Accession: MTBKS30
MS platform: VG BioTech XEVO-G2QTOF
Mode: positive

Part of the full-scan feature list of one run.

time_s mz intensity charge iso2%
4 184.987 3.8e2 - -
5 97.970 4.6e2 - -
5 159.969 4.1e2 - -
8 163.940 6.0e2 - -
8 97.967 3.9e2 - -
9 182.988 3.7e2 - -
10 182.984 5.9e2 - -
10 117.934 4.6e2 - -
10 97.969 3.9e2 - -
13 159.967 4.2e2 - -
13 143.956 4.2e2 - -
13 113.962 4.6e2 - -
13 97.970 3.8e2 - -
15 107.950 3.9e2 - -
15 113.964 7.5e2 - -
16 118.942 6.6e2 - -
16 159.968 4.3e2 - -
17 163.941 4.7e2 - -
19 117.934 5.5e2 - -
22 186.959 8.0e2 - -
23 159.967 4.0e2 - -
23 143.957 4.2e2 - -
24 145.930 4.7e2 - -
25 143.959 4.9e2 - -
25 159.967 4.4e2 - -
26 182.983 4.6e2 - -
29 182.985 5.2e2 - -
29 145.930 3.9e2 - -
32 107.950 4.0e2 - -
34 159.968 4.0e2 - -
34 145.928 3.8e2 - -
35 139.961 3.7e2 - -
36 143.959 4.7e2 - -
36 159.965 4.9e2 1 17
37 145.929 4.1e2 - -
37 135.945 9.6e2 - -
37 117.934 5.6e2 - -
37 182.984 4.6e2 - -
38 159.969 3.6e2 - -
39 143.954 3.8e2 - -
39 182.985 3.6e2 - -
40 163.940 4.5e2 - -
40 182.983 3.8e2 - -
41 113.964 6.0e2 - -
42 232.922 3.9e2 - -
43 203.920 5.5e2 - -
43 255.938 4.6e2 - -
43 231.918 4.1e2 - -
43 526.904 6.7e2 - -
43 158.013 3.8e2 - -
43 411.914 3.6e2 - -
43 413.865 5.9e2 - -
43 386.918 4.0e2 - -
43 498.903 6.3e2 - -
43 611.882 6.0e2 - -
43 385.877 4.3e2 1 -
43 755.873 3.8e2 - -
44 286.957 1.1e3 - -
44 413.873 8.0e2 - -
44 240.949 5.3e2 - -
44 450.896 9.5e2 - -
44 204.971 7.2e2 - -
44 528.911 3.7e2 - -
44 157.020 5.1e2 - -
44 415.871 4.1e2 - -
44 271.942 5.7e2 - -
44 298.936 5.2e2 - -
44 227.979 4.9e2 - -
44 113.008 5.8e2 - -
44 94.045 1.1e3 - -
44 754.869 7.9e2 - -
44 869.841 7.1e2 - -
44 499.905 5.1e2 - -
44 868.823 3.9e2 - -
44 315.953 3.8e2 - -
44 500.905 4.9e2 - -
44 424.957 4.7e2 - -
44 725.869 4.3e2 - -
44 754.844 3.9e2 - -
44 752.863 4.1e2 - -
45 413.925 8.0e2 - -
45 614.884 7.0e2 - -
45 316.950 4.5e2 - -
45 926.813 4.5e2 - -
45 739.859 3.6e2 - -
45 869.861 5.2e2 - -
45 425.943 4.9e2 - -
45 471.914 3.9e2 - -
45 74.032 6.0e2 - -
45 84.011 4.3e2 - -
45 728.863 3.9e2 - -
45 753.877 7.1e2 - -
45 756.869 6.2e2 - -
45 271.953 6.0e2 - -
45 500.914 4.1e2 - -
45 414.868 3.9e2 - -
45 315.947 3.7e2 - -
45 271.946 1.1e3 - -
45 468.912 9.0e2 - -
45 186.958 6.9e2 - -
45 856.841 5.5e2 - -
45 697.888 5.2e2 - -
45 926.334 4.9e2 1 -
45 160.993 4.7e2 - -
45 870.357 3.7e2 - -
45 107.001 8.4e2 - -
45 469.912 7.6e2 - -
45 912.840 6.9e2 2 -
45 854.841 5.3e2 - -
45 272.951 4.6e2 - -
45 230.967 4.6e2 - -
45 783.864 4.0e2 - -
45 1041.802 3.8e2 - -
45 83.536 3.7e2 - -
45 472.914 3.7e2 - -
45 287.960 9.1e2 - -
45 106.004 8.5e2 - -
45 697.877 8.4e2 - -
45 453.902 8.2e2 - -
45 538.888 5.7e2 - -
45 798.864 5.4e2 - -
45 984.829 4.2e2 - -
45 757.866 4.1e2 - -
45 912.346 3.8e2 - -
45 94.545 3.7e2 - -
45 626.887 3.6e2 - -
45 499.910 8.7e2 - -
45 453.908 7.8e2 - -
45 855.839 5.3e2 - -
45 357.932 4.8e2 - -
45 584.398 4.5e2 - -
45 69.982 4.2e2 - -
45 83.015 4.1e2 - -
45 697.375 4.1e2 - -
45 725.861 4.0e2 - -
45 970.322 3.8e2 - -
45 243.001 1.1e3 - -
45 613.883 9.6e2 - -
45 288.957 8.5e2 - -
45 698.872 7.5e2 - -
45 74.530 6.3e2 - -
45 927.839 5.8e2 - -
45 811.853 5.7e2 2 -
45 315.954 5.2e2 - -
45 869.340 4.9e2 - -
45 414.876 3.9e2 - -
45 684.385 3.9e2 - -
46 868.839 1.1e3 - -
46 355.933 9.7e2 - -
46 726.870 9.4e2 1 -
46 244.000 8.6e2 - -
46 753.862 7.6e2 - -
46 586.893 6.5e2 - -
46 841.853 6.5e2 1 -
46 699.874 5.9e2 1 -
46 898.835 4.7e2 1 -
46 897.853 3.8e2 2 -
46 554.896 3.8e2 - -
46 684.372 3.7e2 - -
46 415.864 3.7e2 - -
46 954.837 3.7e2 2 -
46 798.848 3.7e2 - -
46 240.954 9.2e2 - -
46 297.944 9.0e2 - -
46 316.953 7.4e2 - -
46 696.866 6.9e2 - -
46 840.848 6.7e2 - -
46 867.845 5.7e2 - -
46 741.859 4.5e2 2 -
46 913.826 3.8e2 2 -
46 911.852 3.6e2 - -
46 584.885 1.0e3 - -
46 528.903 6.3e2 - -
46 100.024 6.1e2 - -
46 842.846 5.0e2 - -
46 336.922 4.8e2 - -
46 231.925 4.8e2 - -
46 123.040 4.6e2 - -
46 454.902 4.5e2 - -
46 536.887 4.5e2 - -
46 644.879 1.1e3 - -
46 66.020 1.0e3 - -
46 614.887 9.9e2 - -
46 468.917 8.4e2 - -
46 585.900 7.5e2 - -
46 315.957 5.5e2 - -
46 752.861 5.4e2 - -
46 538.895 5.1e2 - -
46 927.824 4.6e2 - -
46 683.878 4.5e2 - -
46 69.984 4.4e2 - -
46 955.819 4.4e2 1 -
46 983.817 4.3e2 1 -
46 537.893 4.1e2 - -
46 699.859 4.1e2 - -
46 527.903 1.1e3 - -
46 470.913 1.0e3 - -
46 298.937 9.2e2 - -
46 585.892 8.4e2 - -
46 756.859 7.6e2 - -
